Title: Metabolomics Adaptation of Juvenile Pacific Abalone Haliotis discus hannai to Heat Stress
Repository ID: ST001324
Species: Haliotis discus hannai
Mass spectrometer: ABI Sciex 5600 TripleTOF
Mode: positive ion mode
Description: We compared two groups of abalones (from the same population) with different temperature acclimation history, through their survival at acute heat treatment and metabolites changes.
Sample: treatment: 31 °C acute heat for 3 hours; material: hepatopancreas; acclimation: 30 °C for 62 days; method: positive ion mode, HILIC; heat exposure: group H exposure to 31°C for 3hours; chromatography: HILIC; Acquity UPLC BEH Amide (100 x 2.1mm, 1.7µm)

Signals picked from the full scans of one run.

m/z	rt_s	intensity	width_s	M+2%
1035.638	170	7.8e3	3	-
488.310	170	6.1e3	3	-
340.246	170	5.1e3	3	-
596.297	170	4.8e3	3	-
119.034	170	2.4e3	6	-
171.057	170	2.2e3	9	-
354.239	170	1.7e3	5	-
253.093	171	1.3e4	4	-
1011.634	171	6.6e3	4	-
1059.636	171	6.0e3	6	-
1031.603	171	5.6e3	3	-
440.336	171	5.6e3	4	-
594.281	171	4.6e3	3	-
476.313	171	3.5e3	3	-
311.146	171	2.8e3	3	-
471.386	171	2.8e3	4	-
563.260	171	2.2e3	3	-
1029.593	171	2.2e3	3	-
539.289	171	2.0e3	3	-
967.610	171	1.9e3	3	-
458.218	171	1.8e3	5	-
505.175	171	1.8e3	3	-
1004.579	172	5.5e3	3	-
313.284	172	4.8e3	2	-
387.286	172	3.8e3	4	-
514.290	172	3.5e3	4	-
1045.616	172	2.2e3	3	-
448.049	172	2.1e3	12	-
452.311	172	1.9e4	3	-
556.336	172	1.6e4	3	-
1001.555	172	1.4e4	2	-
1085.652	172	4.3e3	4	-
455.349	172	3.5e3	3	-
1057.622	172	3.0e3	4	-
303.154	172	2.9e3	3	-
1023.630	172	2.5e3	3	-
440.965	172	2.1e3	3	-
221.082	172	2.0e3	10	-
1024.647	172	1.9e3	5	-
567.416	172	1.9e3	4	-
245.184	173	1.4e4	3	-
1063.671	173	9.4e3	3	-
265.154	173	9.0e3	4	-
620.297	173	6.5e3	3	-
584.330	173	4.7e3	3	-
777.264	173	4.5e3	8	-
1083.637	173	4.1e3	3	-
462.319	173	3.7e3	4	-
602.343	173	2.8e3	5	-
565.306	173	2.3e3	4	-
603.345	173	1.9e3	3	-
490.288	173	1.8e4	3	-
989.654	173	1.7e4	3	-
1009.624	173	1.4e4	2	-
534.351	173	1.1e4	3	-
1043.696	173	1.1e4	4	-
600.329	173	1.1e4	3	-
999.540	173	1.0e4	3	-
520.748	173	6.2e3	3	-
144.079	173	5.9e3	3	-
283.072	173	5.8e3	3	-
444.368	173	4.3e3	3	-
1021.618	173	4.1e3	4	-
475.319	173	3.9e3	3	-
779.282	173	2.9e3	24	-
367.232	173	2.8e3	10	-
212.128	173	2.3e3	5	-
393.246	173	2.2e3	7	-
566.426	173	2.0e3	4	-
125.089	173	1.7e3	7	-
450.295	174	1.6e4	3	-
116.142	174	1.0e4	4	-
216.157	174	5.0e3	3	-
936.614	174	4.4e3	3	-
126.066	174	2.8e3	2	-
963.636	175	1.3e4	3	-
558.316	175	8.4e3	3	-
1017.685	175	7.4e3	3	-
488.275	175	4.5e3	3	-
987.632	175	3.8e3	2	-
91.053	175	3.6e3	46	-
574.312	175	1.9e4	4	-
294.132	175	7.5e3	3	-
554.387	175	5.8e3	3	-
1016.670	175	2.5e3	2	-
1013.644	176	1.2e4	2	-
263.139	176	5.2e3	4	-
1049.614	176	4.7e3	2	-
507.325	176	4.1e3	4	-
527.318	176	3.9e3	2	-
725.312	176	3.7e3	4	-
104.106	176	3.7e3	4	-
153.126	176	3.3e3	3	-
576.326	176	3.2e3	7	-
538.160	176	2.8e3	28	-
1051.613	176	2.0e3	2	-
476.276	177	1.2e4	4	-
501.054	177	1.1e4	7	-
658.063	177	1.0e4	8	-
603.065	177	7.5e3	6	-
